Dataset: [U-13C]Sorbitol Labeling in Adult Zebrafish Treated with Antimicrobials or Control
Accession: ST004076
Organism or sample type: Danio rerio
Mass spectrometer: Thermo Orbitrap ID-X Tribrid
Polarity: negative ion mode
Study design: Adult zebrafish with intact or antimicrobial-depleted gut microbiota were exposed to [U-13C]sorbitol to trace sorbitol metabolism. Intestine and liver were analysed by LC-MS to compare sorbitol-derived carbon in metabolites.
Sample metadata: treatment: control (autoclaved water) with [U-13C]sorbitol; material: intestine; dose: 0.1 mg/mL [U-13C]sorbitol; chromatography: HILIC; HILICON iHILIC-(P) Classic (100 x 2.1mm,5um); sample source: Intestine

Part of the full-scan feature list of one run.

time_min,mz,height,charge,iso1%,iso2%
11.99,96.970,1.4e5,-,-,-
11.99,78.959,4.0e4,-,-,-
11.99,114.936,3.0e4,-,-,-
11.99,99.006,2.5e4,-,-,-
11.99,270.120,7.8e3,-,-,-
11.99,87.009,6.3e3,-,-,-
11.99,243.011,4.6e3,-,-,-
11.99,132.868,4.6e3,-,-,-
12.00,310.113,4.4e3,-,-,-
12.01,89.025,1.4e5,-,-,-
12.01,242.114,1.0e4,1,19,-
12.01,183.054,4.3e3,-,-,-
12.02,83.025,1.9e4,-,-,-
12.02,106.041,1.0e4,-,-,-
12.03,115.004,7.6e4,-,-,-
12.03,146.966,3.3e4,-,-,-
12.04,260.125,5.1e4,1,5,-
12.04,73.030,2.3e4,-,-,-
12.09,133.008,5.2e3,-,-,-
12.11,89.025,1.2e5,-,-,-
12.12,163.026,4.3e3,-,-,-
12.13,289.034,2.5e4,-,-,-
12.13,71.014,2.1e4,-,-,-
12.15,99.007,6.1e3,-,-,-
12.15,217.992,5.4e3,-,-,-
12.16,162.984,6.0e3,-,-,-
12.17,174.957,1.6e5,-,-,-
12.18,136.024,5.0e3,-,-,-
12.19,133.022,6.3e3,-,-,-
12.23,78.959,1.0e4,-,-,-
12.24,260.125,2.8e4,-,-,-
12.25,89.025,1.3e5,-,-,-
12.25,96.970,8.0e4,-,-,-
12.25,363.054,9.8e3,-,-,-
12.25,242.114,7.7e3,-,-,-
12.25,116.935,4.4e3,-,-,-
12.31,125.900,4.2e4,-,-,-
12.31,114.936,2.6e4,-,-,-
12.32,141.013,6.3e3,-,-,-
12.32,384.033,5.9e3,1,14,-
12.34,156.946,1.4e4,-,-,-
12.34,165.019,6.1e3,-,-,-
12.37,116.007,7.7e3,-,-,-
12.39,71.014,2.8e4,-,-,-
12.42,146.966,1.0e5,-,-,-
12.44,125.900,4.0e4,-,-,-
12.45,146.024,4.3e3,-,-,-
12.46,121.029,6.4e3,-,-,-
12.46,121.031,5.3e3,-,-,-
12.48,101.061,5.1e3,-,-,-
12.49,145.050,4.4e3,-,-,-
12.50,96.970,8.8e4,-,-,-
12.51,127.015,7.0e3,-,-,-
12.52,114.936,3.1e4,-,-,-
12.52,88.040,1.4e4,-,-,-
12.53,68.996,4.8e4,-,-,-
12.53,147.030,6.2e3,-,-,-
12.54,73.029,3.2e4,-,-,-
12.54,156.946,1.6e4,-,-,-
12.54,135.030,1.3e4,-,-,-
12.54,181.009,6.5e3,-,-,-
12.54,82.041,5.7e3,-,-,-
12.54,207.014,4.7e3,-,-,-
12.55,89.025,1.5e5,1,0,-
12.55,103.040,3.7e4,-,-,-
12.55,88.004,5.5e3,-,-,-
12.56,125.900,4.0e4,-,-,-
12.56,75.009,1.2e4,-,-,-
12.57,114.936,3.1e4,-,-,-
12.57,141.013,6.5e3,-,-,-
12.58,89.024,1.4e5,1,0,-
12.58,217.003,3.0e4,-,-,-
12.58,143.021,7.7e3,-,-,-
12.59,116.935,4.8e3,-,-,-
12.62,162.982,4.1e4,-,-,-
12.62,130.087,3.3e4,-,-,-
12.62,78.959,2.5e4,-,-,-
12.62,243.009,7.7e3,-,-,-
12.63,68.996,3.1e4,-,-,-
12.64,156.946,1.5e4,-,-,-
12.64,202.079,7.3e3,-,-,-
12.64,341.025,6.9e3,-,-,-
12.64,270.101,5.4e3,1,12,-
12.70,182.989,1.1e5,-,-,-
12.70,425.081,8.7e4,1,10,6
12.70,565.048,8.7e4,1,16,5
12.70,587.030,6.5e3,-,-,-
12.70,447.063,5.1e3,-,-,-
12.71,117.019,1.5e4,-,-,-
12.71,131.035,6.8e3,-,-,-
12.72,99.006,4.0e4,-,-,-
12.74,73.029,3.4e4,-,-,-
12.75,255.233,2.1e4,-,-,-
12.77,124.040,4.7e3,-,-,-
12.78,89.024,1.5e5,1,1,-
12.78,125.900,3.8e4,-,-,-
12.79,141.013,6.2e3,-,-,-
12.79,121.031,5.4e3,-,-,-
12.79,99.020,4.7e3,-,-,-
12.80,89.024,1.4e5,1,1,-
12.81,247.166,9.5e3,-,-,-
12.82,78.959,2.3e4,-,-,-
12.82,223.020,7.6e3,1,8,-
12.83,94.981,6.4e4,-,-,-
12.83,114.936,3.5e4,-,-,-
12.83,120.038,2.3e4,-,-,-
12.83,118.993,1.3e4,-,-,-
12.85,83.025,2.1e4,-,-,-
12.87,78.959,2.0e4,-,-,-
12.88,204.970,6.4e3,-,-,-
12.88,98.025,4.9e3,-,-,-
12.89,125.900,4.6e4,-,-,-
12.89,87.009,1.0e4,-,-,-
12.90,78.959,1.8e4,-,-,-
12.90,141.014,6.0e3,-,-,-
12.92,99.006,4.8e4,-,-,-
12.92,112.052,1.2e4,-,-,-
12.93,149.944,5.7e3,-,-,-
12.94,89.024,1.4e5,-,-,-
12.95,246.981,5.2e3,-,-,-
12.96,146.966,1.1e5,-,-,-
12.96,141.014,8.4e3,-,-,-
12.96,121.031,5.6e3,-,-,-
12.97,116.072,1.7e4,1,5,-
12.97,127.897,7.8e3,-,-,-
12.97,143.991,7.7e3,-,-,-
12.97,101.025,6.3e3,-,-,-
12.97,278.941,6.0e3,-,-,-
12.98,89.025,1.4e5,-,-,-
12.98,156.991,2.2e4,-,-,-
12.99,156.946,2.4e4,-,-,-
12.99,196.938,1.1e4,-,-,-
12.99,128.035,8.1e3,-,-,-
12.99,129.056,6.7e3,-,-,-
13.00,89.024,1.4e5,-,-,-
13.01,116.934,1.1e4,-,-,-
13.01,132.868,4.5e3,-,-,-
13.02,78.959,1.7e4,-,-,-
13.02,116.928,4.7e3,-,-,-
13.05,123.902,1.0e5,-,-,-
13.05,78.959,2.1e4,-,-,-
13.05,115.040,5.9e3,-,-,-
13.06,89.024,1.4e5,-,-,-
13.06,156.946,2.2e4,-,-,-
13.06,293.176,1.1e4,-,-,-
13.07,120.038,2.2e4,-,-,-
13.07,402.995,2.1e4,1,8,-
13.07,174.992,5.8e3,-,-,-
13.08,141.020,2.3e4,1,3,-
13.10,114.936,3.7e4,-,-,-
13.13,78.959,2.0e4,-,-,-
13.13,341.025,6.6e3,-,-,-
13.13,275.088,6.2e3,-,-,-
13.13,111.020,5.9e3,-,-,-
13.14,125.900,4.2e4,-,-,-
13.15,168.981,1.6e4,-,-,-
13.16,89.025,1.4e5,-,-,-
13.17,141.014,5.9e3,-,-,-
13.17,142.996,4.9e3,-,-,-
13.17,87.009,4.6e3,-,-,-
13.18,78.959,1.1e4,-,-,-
13.18,261.072,1.0e4,1,11,-
13.21,243.062,5.4e3,-,-,-
13.22,155.002,8.8e4,-,-,-
13.22,68.996,3.6e4,-,-,-
13.23,89.025,1.1e5,-,-,-
13.25,132.868,6.0e3,-,-,-
13.25,173.009,5.2e3,-,-,-
13.25,99.007,5.2e3,-,-,-
13.25,117.020,4.3e3,-,-,-
13.30,112.986,1.0e5,-,-,-
13.30,180.030,1.8e4,-,-,-
13.30,147.947,1.4e4,-,-,-
13.30,179.046,5.4e3,-,-,-
13.32,114.980,1.7e4,-,-,-
13.34,78.959,5.6e4,-,-,-
13.34,294.904,2.9e4,-,-,-
13.34,212.915,1.9e4,-,-,-
13.34,157.054,7.4e3,-,-,-
13.34,296.901,4.6e3,-,-,-
13.35,392.881,1.4e4,-,-,-
13.35,158.971,8.8e3,-,-,-
13.35,132.947,1.1e4,-,-,-
13.35,143.971,5.3e3,-,-,-
13.35,252.493,5.2e3,-,-,-
13.35,394.879,5.1e3,-,-,-
13.35,314.981,5.0e3,-,-,-
13.36,426.023,2.3e4,1,13,-
13.37,310.935,1.1e5,1,4,15
13.37,543.946,2.8e4,1,16,10
13.37,410.911,9.7e3,-,-,-
13.37,182.990,9.0e3,-,-,-
13.37,490.858,6.3e3,-,-,-
13.37,210.963,4.8e3,-,-,-
13.37,588.835,4.2e3,-,-,-
13.38,450.923,7.4e4,1,9,-
13.38,505.990,7.2e4,1,9,3
13.38,408.912,3.3e4,-,-,-
13.38,158.970,2.6e4,-,-,-
13.38,120.038,7.8e3,-,-,-
13.38,452.902,7.0e3,-,-,-
13.38,263.475,6.8e3,-,-,-
13.38,159.965,6.1e3,-,-,-
13.38,97.977,5.5e3,-,-,-
13.38,212.959,5.0e3,-,-,-
13.39,78.959,7.6e4,-,-,-
13.39,581.902,1.2e4,-,-,-
13.39,252.491,8.1e3,-,-,-
13.39,550.899,4.5e3,-,-,-
13.39,217.005,1.6e4,-,-,-
13.39,89.025,1.3e4,-,-,-
13.39,506.890,8.7e3,-,-,-
13.39,212.957,7.4e3,-,-,-
13.39,159.966,5.9e3,-,-,-
13.39,355.947,4.8e3,-,-,-
13.40,452.921,1.9e4,1,9,-
13.40,544.801,7.8e3,-,-,-
13.41,548.900,1.1e4,-,-,-
13.41,119.037,1.0e4,-,-,-
13.41,97.978,5.3e3,-,-,-
13.41,310.900,5.0e3,-,-,-
13.42,142.975,2.9e4,-,-,-
13.42,410.865,2.8e4,-,-,-
13.42,212.918,1.1e4,-,-,-
13.42,120.038,7.5e3,-,-,-
13.42,254.975,5.0e3,-,-,-
13.43,158.971,8.3e3,-,-,-
13.43,78.959,9.9e4,-,-,-
13.43,114.981,6.1e3,-,-,-
13.44,506.845,4.7e4,1,9,28
13.44,176.962,1.8e4,-,-,-
13.44,446.824,9.3e3,-,-,-
13.44,348.846,7.7e3,-,-,-
13.45,78.959,9.3e4,-,-,-
13.45,426.833,7.0e4,-,-,-
13.45,562.767,1.2e4,-,-,-
13.45,466.787,9.7e3,-,-,-
13.45,213.916,7.6e3,-,-,-
13.45,173.423,7.5e3,-,-,-
13.45,354.925,7.0e3,-,-,-
13.45,604.822,6.4e3,-,-,-
13.45,390.875,5.4e3,-,-,-
13.45,96.970,5.2e3,-,-,-
13.46,184.986,3.1e4,-,-,-
13.46,222.941,1.2e4,-,-,-
13.46,173.424,8.7e3,-,-,-
13.46,256.949,8.3e3,-,-,-
13.46,660.745,4.7e3,-,-,-
13.46,320.919,4.2e3,-,-,-
13.47,464.789,4.3e4,-,-,-
13.47,201.025,8.0e3,-,-,-
13.47,75.009,5.2e3,-,-,-
13.47,158.951,4.3e3,-,-,-
13.47,184.987,1.0e4,-,-,-
13.47,162.983,9.0e3,-,-,-
13.47,214.917,7.1e3,-,-,-
13.48,388.878,1.0e5,-,-,-
13.48,175.960,3.8e4,-,-,-
13.48,256.947,9.6e3,-,-,-
13.48,308.901,4.6e3,-,-,-
13.48,73.030,4.4e3,-,-,-
13.49,176.961,4.2e4,-,-,-
13.49,175.962,1.4e4,-,-,-
13.49,428.831,9.5e3,-,-,-
13.49,274.932,9.0e3,-,-,-
13.49,310.902,7.0e3,-,-,-
13.49,174.971,6.7e3,-,-,-
13.49,222.944,5.2e3,-,-,-
13.50,78.959,8.3e4,-,-,-
13.50,174.952,4.1e4,-,-,-
13.51,78.959,7.3e4,-,-,-
13.51,214.913,2.1e4,-,-,-
13.51,232.893,5.9e3,-,-,-
13.52,310.883,1.2e4,-,-,-
13.52,212.908,9.8e3,-,-,-
13.52,392.938,8.0e3,-,-,-
13.52,338.969,6.8e3,-,-,-
13.52,330.870,5.9e3,-,-,-
13.52,240.992,5.5e3,-,-,-
13.53,194.937,1.2e4,-,-,-
13.53,348.836,8.6e3,-,-,-
13.53,394.891,6.0e3,-,-,-
13.53,311.896,5.5e3,-,-,-
13.53,386.792,4.8e3,-,-,-
13.54,158.994,4.6e4,-,-,-
13.54,490.871,1.1e4,-,-,-
13.54,434.949,1.1e4,-,-,-
13.54,546.793,5.8e3,-,-,-
13.54,430.849,5.0e3,-,-,-
13.54,351.058,5.0e3,-,-,-
13.55,332.872,6.3e3,-,-,-
13.55,158.991,6.1e3,-,-,-
13.55,314.896,5.6e3,-,-,-
13.55,174.962,6.9e4,-,-,-
13.55,392.894,4.7e4,-,-,-
13.55,448.815,1.9e4,-,-,-
13.55,174.965,1.8e4,-,-,-
13.55,294.960,1.6e4,-,-,-
13.55,174.967,1.0e4,-,-,-
13.55,239.997,4.8e3,-,-,-
13.55,370.818,4.1e3,-,-,-
13.56,336.972,4.1e4,-,-,-
13.56,212.921,7.6e3,-,-,-
13.56,98.956,7.5e3,-,-,-
13.56,194.939,7.1e3,-,-,-
13.56,414.875,5.6e3,-,-,-
13.56,295.922,4.5e3,-,-,-
13.57,272.924,1.8e4,-,-,-
13.57,272.927,1.2e4,-,-,-
13.57,216.919,6.8e3,-,-,-
13.57,278.929,6.0e3,-,-,-
13.57,530.818,4.4e3,-,-,-
13.58,296.914,1.4e4,-,-,-
13.58,174.966,1.1e4,-,-,-
13.58,418.975,9.3e3,-,-,-
13.58,332.862,5.9e3,-,-,-
13.58,216.921,4.4e3,-,-,-
13.59,238.994,9.9e4,1,3,3
13.59,410.859,2.7e4,-,-,-
13.59,432.841,1.5e4,-,-,-
13.59,474.896,1.1e4,-,-,-
13.59,278.989,1.0e4,1,17,-
13.59,376.964,7.1e3,-,-,-
13.59,310.881,5.9e3,-,-,-
13.59,178.965,5.3e3,-,-,-
13.60,196.934,1.1e4,-,-,-
13.60,298.922,5.6e3,-,-,-
13.60,200.947,5.1e3,-,-,-
13.60,103.041,5.1e3,-,-,-
13.60,174.947,4.9e3,-,-,-
13.60,201.027,4.5e3,-,-,-
13.61,141.020,1.3e5,-,-,-
13.61,178.963,1.2e4,-,-,-
13.61,316.898,1.0e4,-,-,-
13.61,196.983,4.5e3,-,-,-
13.62,320.998,6.3e4,-,-,-
13.62,376.919,4.1e4,1,9,-
13.62,200.945,6.2e3,-,-,-
13.62,257.963,4.6e3,-,-,-
13.62,162.940,4.4e3,-,-,-
13.63,278.986,1.9e4,1,9,-
13.63,295.919,5.7e3,-,-,-
13.63,514.844,5.0e3,-,-,-
13.63,278.932,4.1e3,-,-,-
13.63,127.001,2.0e4,-,-,-
13.63,89.025,5.6e3,-,-,-
13.63,480.905,5.5e3,-,-,-
13.64,458.923,1.0e4,-,-,-
13.64,322.001,5.2e3,-,-,-
13.64,127.996,4.6e3,-,-,-
13.65,403.001,1.4e4,1,11,-
13.65,142.996,1.1e4,-,-,-
13.65,262.955,1.0e4,-,-,-
13.65,116.972,7.3e3,-,-,-
13.65,197.942,6.1e3,-,-,-
13.65,130.088,5.4e3,-,-,-
13.66,223.014,4.8e3,-,-,-
13.67,360.990,1.0e4,-,-,-
13.67,398.901,9.2e3,-,-,-
13.67,442.993,4.2e3,-,-,-
13.67,382.927,1.1e4,-,-,-
13.67,156.951,5.5e3,-,-,-
13.67,262.957,5.4e3,-,-,-
13.69,181.010,8.9e4,-,-,-
13.69,360.946,6.0e4,1,5,-
13.69,372.904,5.1e4,-,-,-
13.69,263.013,3.7e4,-,-,-
13.69,394.885,3.1e4,-,-,-
13.69,387.027,1.9e4,1,15,-
13.69,345.016,1.4e4,-,-,-
13.69,143.991,7.4e3,-,-,-
13.69,464.931,5.5e3,-,-,-
13.69,174.967,5.5e3,-,-,-
13.70,416.867,1.9e4,-,-,-
13.70,146.966,1.8e4,-,-,-
13.70,442.948,1.1e4,-,-,-
13.70,344.958,4.2e3,-,-,-
13.71,300.924,1.9e4,-,-,-
13.72,94.981,7.1e3,-,-,-
13.72,198.943,5.8e3,-,-,-
13.72,246.981,1.5e4,-,-,-
13.72,224.025,1.0e4,-,-,-
13.72,155.003,9.0e3,-,-,-
13.72,328.985,6.0e3,-,-,-
13.73,498.871,5.7e3,-,-,-
13.74,279.948,5.5e3,-,-,-
13.75,141.030,6.2e3,-,-,-
13.75,140.965,4.6e3,-,-,-
13.75,173.425,4.5e3,-,-,-
13.76,141.028,1.1e4,-,-,-
13.77,141.070,7.7e3,-,-,-
13.77,196.945,1.1e4,-,-,-
13.77,196.934,6.0e3,-,-,-
13.78,246.983,7.1e3,-,-,-
13.78,123.903,4.2e3,-,-,-
13.79,141.021,9.8e4,1,5,-
13.79,141.024,1.5e4,-,-,-
13.80,141.021,1.1e5,-,-,-
13.80,141.023,2.0e4,-,-,-
13.81,305.069,1.3e4,2,20,-
